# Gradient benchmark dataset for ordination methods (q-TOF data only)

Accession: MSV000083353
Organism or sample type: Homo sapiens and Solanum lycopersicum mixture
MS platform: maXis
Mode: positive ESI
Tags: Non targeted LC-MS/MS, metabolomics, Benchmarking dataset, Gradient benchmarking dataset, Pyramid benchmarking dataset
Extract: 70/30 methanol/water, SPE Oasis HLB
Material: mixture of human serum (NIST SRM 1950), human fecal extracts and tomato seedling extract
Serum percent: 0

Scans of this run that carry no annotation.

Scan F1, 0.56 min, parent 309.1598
275.0919 100, 181.0507 90, 225.0770 77, 231.0663 44, 129.0264 23, 260.0690 21, 276.0967 15, 226.0794 13, 220.0362 10, 242.0572 10, 151.0419 10, 182.0525 9, 173.0567 8, 274.0469 8, 215.0330 7, 261.0795 5, 216.0412 5, 147.0477 5, 203.0368 5, 214.0631 4, 277.0995 4, 291.0659 4

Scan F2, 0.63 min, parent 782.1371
144.0811 100, 622.0290 25, 161.1084 11, 145.0841 9

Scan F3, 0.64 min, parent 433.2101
433.2068 100, 150.0917 12, 311.1891 8, 144.0801 8, 335.1667 8, 224.0990 8, 159.0924 8, 121.0644 7, 161.0613 7, 138.0934 7, 330.0422 7, 287.0638 7, 272.0098 6, 110.0673 6, 120.0824 6, 187.1450 6, 231.0827 6, 238.1571 6, 129.1002 6, 230.0582 6, 295.1417 6, 153.9697 6, 270.1468 6, 130.0733 5, 272.9988 5, 359.1239 5, 299.0939 5, 273.0619 5, 417.2637 5, 214.1349 5, 208.1393 5, 216.1249 5, 313.8509 5, 289.9694 5, 265.0243 5, 296.1035 5

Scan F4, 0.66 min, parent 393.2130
393.2120 100, 223.0615 47, 153.0177 19, 144.0810 16, 247.0594 9, 179.0347 9, 224.0654 8, 143.0367 7, 139.0409 7, 165.0514 7, 205.0377 7, 348.1939 5, 229.0513 4, 151.0411 4, 154.0219 4, 200.0671 4, 116.0729 4, 127.0409 4, 120.0764 4, 333.1688 4, 163.0404 4, 303.0562 4, 248.0677 4, 365.2000 4, 307.1278 4, 178.9722 4, 209.0447 4, 166.0865 3, 391.1945 3, 376.1565 3, 77.0297 3, 391.1057 3, 224.0415 3, 225.0711 3, 249.0551 3, 125.0521 3

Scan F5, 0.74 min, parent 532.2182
473.1462 100, 474.1478 32, 275.0930 20, 265.0877 13, 325.1131 12, 342.1082 9, 231.0661 8, 297.1074 8, 532.2181 8, 275.0600 7, 475.1457 7, 225.0774 7, 143.0335 6, 293.0831 5, 413.1229 4, 216.1282 4, 319.0814 4, 321.0950 4, 238.0733 4, 295.0685 4

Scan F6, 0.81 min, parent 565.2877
565.2823 100, 107.0509 19, 255.0629 18, 147.0439 18, 167.0352 14, 287.0531 13, 139.0374 12, 119.0499 11, 273.0829 10, 123.0438 9, 179.0350 9, 257.0454 8, 231.0628 8, 189.0551 7, 171.0442 7, 151.0392 7, 227.0691 6, 187.0757 6, 285.0762 6, 275.0543 5, 207.0655 5, 243.0664 5, 191.0345 5, 161.0620 4, 245.0567 4, 291.0819 4, 165.0578 4, 256.0669 4, 232.0681 4, 149.0237 4, 145.0642 4, 245.0830 4, 288.0639 4, 267.0680 4, 258.0552 4, 299.0549 4

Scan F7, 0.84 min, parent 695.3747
695.3643 100, 222.1131 65, 293.1861 16, 294.1872 10, 622.0442 10, 457.2401 9, 223.1166 9, 602.0352 7, 274.9922 6, 279.0606 6, 298.0729 5, 531.3048 5, 129.1051 5, 677.9935 5, 375.0396 5, 445.1606 5, 539.9972 5, 347.8586 5, 395.1162 5, 214.1228 5, 271.0375 5, 366.0780 5, 423.5204 5, 456.4606 5, 513.2875 5, 477.9824 5, 221.1305 5

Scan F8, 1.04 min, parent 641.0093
602.0203 100, 582.0195 20, 603.0215 18, 637.9887 10, 562.0090 9, 373.9619 9, 311.9503 7, 136.0779 6, 166.0729 6, 639.2759 6, 638.3503 6, 308.1108 6, 637.9491 5, 125.0500 5, 181.1001 5, 240.0819 5, 272.9386 5, 421.1030 5, 240.9980 5, 275.1787 5, 374.0385 5, 538.0194 5

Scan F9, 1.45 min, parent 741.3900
741.3864 100, 622.0338 12, 315.0128 4, 333.1737 3, 295.1011 3, 111.0435 3, 317.0541 3, 565.1068 3, 357.0742 3, 400.2360 3, 402.9293 3, 299.0599 3, 200.1017 3, 265.1205 3

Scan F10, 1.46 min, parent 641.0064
602.0252 100, 603.0274 17, 582.0132 15, 601.9609 14, 637.9751 10, 517.9988 8, 619.9639 8, 393.9822 8, 638.2693 7, 540.0078 7, 337.1815 6, 562.0221 6, 327.0896 6, 443.1129 6, 296.9492 6, 233.1277 6, 219.1484 5, 499.1062 5, 152.0009 5, 311.2165 5, 373.9609 5, 492.2946 5, 604.0267 5, 618.9684 5, 266.9310 5, 517.9715 5, 275.0615 5, 316.1399 5, 400.1969 5, 414.9556 5, 497.9173 5, 641.0003 5, 579.1367 5, 579.1797 5

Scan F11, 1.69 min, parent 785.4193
785.4127 100, 331.0758 13, 622.0273 7, 644.0104 4, 332.0834 3, 261.0765 3, 343.0740 3, 517.6030 3, 181.0475 3, 463.0392 3, 767.9426 3, 591.1767 2, 443.2138 2, 622.0800 2, 660.9711 2

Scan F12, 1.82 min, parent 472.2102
196.1090 100, 178.0947 53, 197.1091 19, 472.2041 12, 184.1130 12, 110.0684 10, 164.0704 8, 179.1032 8, 243.1020 7, 337.0670 7, 298.1599 7, 381.4567 7, 335.1654 6, 335.0602 6, 212.1137 6, 336.0653 6, 166.1086 6, 284.9926 5, 149.0211 5, 133.0650 5, 334.1245 5, 454.1807 5, 337.1848 5, 163.0755 5, 205.0606 5, 271.0992 5, 283.9397 5, 180.9929 5, 194.0625 5, 239.0552 5, 210.1237 5, 135.9105 5, 253.0750 5, 304.0937 5, 454.2527 5, 146.1056 4

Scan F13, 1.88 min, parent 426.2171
426.2150 100, 349.1871 49, 302.0923 47, 393.2031 47, 131.0454 46, 340.2238 45, 347.1668 40, 137.0190 39, 381.1983 39, 222.1154 39, 129.1069 37, 195.1036 36, 111.0443 36, 331.1759 35, 404.6686 34, 119.0055 34, 350.1570 34, 199.8919 34, 267.1210 33, 205.0920 33, 243.0691 33, 251.0760 32, 316.1522 32, 339.1935 32, 195.1321 31, 84.0834 31, 280.0722 31

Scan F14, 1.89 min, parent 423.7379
349.1894 100, 347.1730 99, 331.2175 78, 313.2068 59, 375.2027 59, 337.2033 57, 306.1594 52, 287.1400 52, 113.0589 50, 347.1482 50, 139.9514 48, 398.1920 48, 167.0975 46, 345.7691 44, 115.0423 44, 350.2010 44, 422.2233 43, 195.0749 43, 282.1138 42, 416.7191 42, 409.1597 41, 339.2389 41, 393.2014 41, 202.1069 40, 234.0172 39, 391.2003 39, 124.0439 38, 233.0689 38, 325.2007 37, 267.0688 36, 323.9204 36, 253.0763 36, 255.0734 36, 261.1478 36, 265.0121 36, 295.1410 35

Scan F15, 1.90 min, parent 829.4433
829.4380 100, 211.0888 3, 155.0706 3, 827.3543 3, 622.0208 3, 269.9720 3, 747.0089 3, 643.9963 2, 466.1096 2, 187.9814 2, 375.1010 2, 714.8852 2, 358.0612 2, 313.1180 2, 747.0748 2, 827.4412 2

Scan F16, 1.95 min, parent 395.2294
272.1301 100, 273.1295 22, 212.1181 8, 211.1263 7, 111.0437 7, 249.0742 7, 181.0375 6, 131.0073 6, 237.0075 6, 168.9245 6, 200.1446 6, 251.0675 6, 123.1135 6, 225.1465 6, 257.0264 6, 198.0847 6, 345.0399 6, 180.0232 6, 165.1363 6, 202.1044 6, 274.0714 6, 263.1026 6, 312.1470 6, 145.0187 5, 250.9133 5, 229.0833 5, 259.1122 5, 286.1232 5, 140.9629 5, 206.0104 5, 214.0378 5, 294.1130 5, 284.1321 5, 335.1190 5, 200.1075 5, 332.1784 5

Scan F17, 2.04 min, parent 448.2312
446.2108 100, 305.1522 91, 446.3301 91, 89.0600 89, 163.0366 71, 286.1118 70, 123.0768 61, 196.0453 61, 200.0981 58, 135.0661 57, 120.0778 56, 349.1952 56, 80.0493 54, 247.0596 54, 375.2079 54, 109.0764 52, 239.0433 52, 306.1706 52, 135.0846 52, 303.1362 52, 189.0044 50, 225.0542 50, 287.0601 50, 292.1319 50, 324.1073 50, 151.0948 49, 272.0867 49, 392.1944 49, 251.0747 49, 271.0021 49, 402.0569 49, 97.0288 48, 289.8381 48, 375.1794 48, 391.1905 48, 273.0400 47

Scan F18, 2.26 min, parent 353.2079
196.0946 100, 202.1051 10, 183.0445 8, 219.0940 7, 197.1051 7, 111.0922 7, 229.9198 7, 194.1190 7, 136.0739 7, 198.1019 7, 311.1916 6, 196.0582 6, 239.0386 6, 126.9818 6, 181.9582 6, 265.0952 6, 227.9272 6, 312.1786 6, 254.1456 6, 276.0802 6, 327.2718 6, 155.0065 5, 284.8338 5, 336.1177 5, 121.0648 5, 185.1305 5, 303.1818 5, 138.0524 5, 247.9261 5, 145.0229 5, 177.1006 5, 231.1140 5, 243.1425 5, 164.1087 5, 188.9997 5, 248.9223 5

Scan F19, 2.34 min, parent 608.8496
437.2396 100, 349.1819 95, 393.2139 53, 217.1042 50, 305.1581 42, 137.0624 37, 525.2928 34, 481.2607 33, 261.1358 32, 486.2617 30, 345.1798 28, 277.0935 25, 503.2581 25, 321.1290 23, 89.0576 23, 251.0670 22, 470.2716 22, 547.2701 22, 482.2843 21, 336.0637 21, 477.2328 21, 306.1575 19, 287.2913 18, 158.0429 18, 168.1036 17, 471.2657 17, 350.1964 17, 155.0680 17, 181.0360 17, 186.0885 17, 385.0157 17, 218.0970 17, 175.0996 16, 189.0316 16, 304.1146 16, 569.3099 16

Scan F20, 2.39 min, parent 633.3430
633.3400 100, 344.1739 76, 343.1646 34, 469.2542 23, 133.0848 19, 512.2418 16, 630.8386 10, 631.8299 10, 437.2325 9, 287.1494 8, 630.3307 8, 393.2185 8, 261.1314 7, 137.0583 7, 305.1599 7, 306.1629 7, 89.0613 7, 331.1730 6, 631.3324 6, 151.0371 6, 481.2599 6, 136.0809 5, 343.1332 5, 349.1892 5, 525.2952 5, 217.1079 5, 155.0673 5, 283.1791 5, 180.1088 5, 468.2362 4, 435.2231 4, 622.0400 4, 565.2982 4, 87.0482 4, 230.1242 4, 195.1272 4

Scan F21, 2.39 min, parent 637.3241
344.1722 100, 343.1653 33, 637.3206 26, 469.2558 19, 345.1751 19, 512.2382 11, 470.2617 7, 513.2374 5

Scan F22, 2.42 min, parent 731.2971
294.1128 100, 400.1555 43, 188.0693 36, 311.1403 33, 295.1142 26, 107.0487 15, 417.1842 15, 312.1400 14, 401.1569 10, 130.0621 8, 244.1268 8, 622.0314 7, 234.0919 7, 296.1196 6, 418.1871 6, 189.0491 5, 421.1255 5, 189.0719 5, 388.0670 5, 250.9958 4, 370.1840 4, 371.0860 4

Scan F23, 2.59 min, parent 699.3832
699.3752 100, 481.2651 16, 393.2115 15, 696.8878 14, 437.2289 14, 261.1345 14, 697.3777 9, 696.3699 9, 177.1105 8, 305.1580 8, 243.1218 7, 89.0597 6, 221.1383 6, 622.0253 6, 569.3332 5, 438.2351 5, 137.0553 5, 655.2413 5, 201.1034 5, 526.2933 5, 217.1108 5, 525.2897 5, 167.0748 4, 134.0919 4, 133.0874 4, 603.0027 4, 637.3369 4, 635.3156 4, 528.7112 4, 455.2645 4, 87.0393 4, 349.1834 4, 561.5114 4, 653.3296 4, 482.2681 3, 253.1553 3

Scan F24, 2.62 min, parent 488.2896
196.1091 100, 474.3606 28, 178.0954 22, 197.1108 17, 488.2860 12, 110.0725 10, 184.1096 7, 179.1004 5, 180.1026 5, 251.0850 5, 185.1107 5, 167.1036 5, 183.1201 4, 257.0438 4, 344.1654 4, 135.1157 4, 137.0532 4, 339.2282 4

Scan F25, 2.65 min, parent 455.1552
199.0757 100, 200.0792 13, 107.0501 13, 239.0701 10, 255.0629 9, 349.1098 6, 181.0635 6, 240.0767 6

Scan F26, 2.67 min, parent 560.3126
560.3093 100, 133.0851 36, 156.0721 12, 165.0554 11, 177.1109 9, 289.1143 9, 131.0706 9, 557.8088 8, 240.1190 8, 351.1626 8, 221.1363 8, 322.1237 8, 309.1925 8, 199.1436 7, 243.0685 7, 169.1315 7, 258.1432 7, 381.1003 7, 293.1020 7, 424.1677 7, 337.1712 7, 249.1189 7, 415.1929 7, 175.0986 7, 205.1248 7, 190.0504 7, 543.2281 7, 219.0668 6, 381.0517 6, 414.4373 6, 472.2634 6, 172.1297 6

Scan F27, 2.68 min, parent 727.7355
187.1447 100, 215.1395 34, 188.1484 18, 349.1570 13, 330.1649 13, 233.1673 12, 230.0828 11, 136.0732 10, 622.0302 10, 120.0792 10, 313.1972 9, 387.2317 9, 397.0321 9, 377.1338 9, 484.3354 8, 378.1557 8, 562.1102 8, 242.1448 8, 294.1152 8, 670.3616 8, 185.1010 8, 231.1100 8, 513.1996 8, 136.0422 7, 361.1298 7, 360.1980 7, 435.0894 7, 321.1286 7, 343.0712 6, 371.2003 6, 405.2484 6, 419.2081 6, 169.1245 6, 142.1213 6, 279.1581 6, 572.2695 6

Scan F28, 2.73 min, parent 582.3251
582.3247 100, 177.1122 15, 133.0856 9, 199.0941 6, 133.0644 5, 173.1313 5, 470.1885 4, 136.0740 4, 580.2787 4, 567.3178 4, 120.0815 4, 391.1904 4, 557.9928 4, 310.1918 4, 248.0607 4, 203.0732 4, 243.1223 4, 409.1659 4, 280.1341 4, 348.1640 3, 260.1156 3, 305.0911 3, 579.8120 3, 165.0506 3, 453.6662 3, 319.9941 3, 202.0647 3, 113.0188 3, 349.1216 3, 455.9908 3, 145.0981 3, 271.1537 3

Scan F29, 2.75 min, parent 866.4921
866.4875 100, 622.0393 1, 203.1003 1, 335.0718 1, 766.6525 1, 169.0979 1, 179.0589 1, 258.1437 1, 768.3491 1

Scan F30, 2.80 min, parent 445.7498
430.3329 100, 273.2210 42, 398.3440 36, 445.7495 25, 161.1327 20, 255.2110 18, 399.3472 12, 383.2966 10, 431.3350 7, 147.1180 4, 156.1028 4

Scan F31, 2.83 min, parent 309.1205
263.0822 100, 206.0845 42, 264.0846 20, 235.0862 16, 207.0903 10, 233.0680 9, 208.0767 7, 167.0741 5, 217.0745 5, 282.1002 5, 130.0638 5, 246.1464 4, 110.0343 4, 178.1264 4

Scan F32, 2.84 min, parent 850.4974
850.4912 100

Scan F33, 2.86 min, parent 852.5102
852.5070 100, 850.4932 1

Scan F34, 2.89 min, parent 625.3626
622.0281 100, 623.0319 32, 540.0058 15, 468.2499 11, 477.9897 6, 593.3332 6, 344.1735 5, 558.0177 5, 393.9716 4, 541.0089 4

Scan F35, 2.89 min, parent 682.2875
221.0812 100, 207.0659 34, 179.0704 12, 222.0841 11, 147.0433 8, 623.2090 5, 208.0675 5, 682.2873 4

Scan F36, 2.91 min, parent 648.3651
648.3622 100, 133.0871 12, 177.1125 7, 221.1418 4, 645.8558 4, 144.0785 4, 89.0588 3, 283.1826 3, 645.3535 2, 435.2270 2, 523.2695 2, 166.0898 2, 646.3511 2, 522.2610 2, 136.0759 2, 611.3043 2, 375.2112 1, 551.3348 1, 188.1021 1, 242.1372 1, 287.1375 1

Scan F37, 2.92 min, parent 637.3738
133.0862 100, 177.1140 60, 221.1382 30, 89.0612 18, 602.0218 16, 283.1765 16, 134.0887 16, 175.0961 15, 131.0688 13, 120.0789 11, 437.2334 11, 222.1394 10, 287.1462 9, 177.0593 9, 178.1177 9, 303.1390 9, 113.0589 8, 611.3265 8, 117.0884 8, 180.1039 8, 419.2276 8, 144.0715 7, 479.2493 6, 356.1411 6, 261.1318 6, 243.1717 6, 80.0559 6, 391.1880 6, 238.1105 6, 239.1484 6, 435.2342 6, 516.0373 6

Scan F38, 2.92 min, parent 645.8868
177.1118 100, 133.0878 90, 221.1388 46, 644.0087 46, 144.0781 24, 188.1001 24, 283.1757 23, 522.2703 22, 89.0623 22, 178.1218 21, 622.0149 17, 159.1012 16, 631.2595 14, 481.2592 14, 216.1278 14, 613.3121 13, 287.1526 13, 196.0884 13, 569.3196 13, 265.1701 13, 283.0553 13, 611.3303 13, 356.1840 13, 377.1801 13, 504.2588 13, 181.0521 12, 494.1464 12, 376.1223 12, 567.2961 12

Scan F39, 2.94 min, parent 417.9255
295.1432 100, 416.3538 13, 296.1435 11, 217.0883 7, 126.0913 6, 235.1241 5, 280.0685 5, 173.0611 4, 201.1425 4, 168.0972 4, 251.0826 4

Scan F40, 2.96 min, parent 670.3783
670.3751 100, 133.0861 10, 508.2116 7, 667.3726 5, 667.8727 5, 633.2963 5, 177.1123 4, 221.1406 4, 401.1372 3, 166.0921 3, 595.3474 3, 634.2927 2, 509.2180 2, 144.0784 2, 668.3687 2, 470.2746 2, 283.1812 1, 284.1775 1, 507.2842 1, 188.1041 1, 89.0626 1, 435.2185 1, 133.0593 1, 287.1456 1, 668.8585 1, 445.6690 1, 343.1651 1
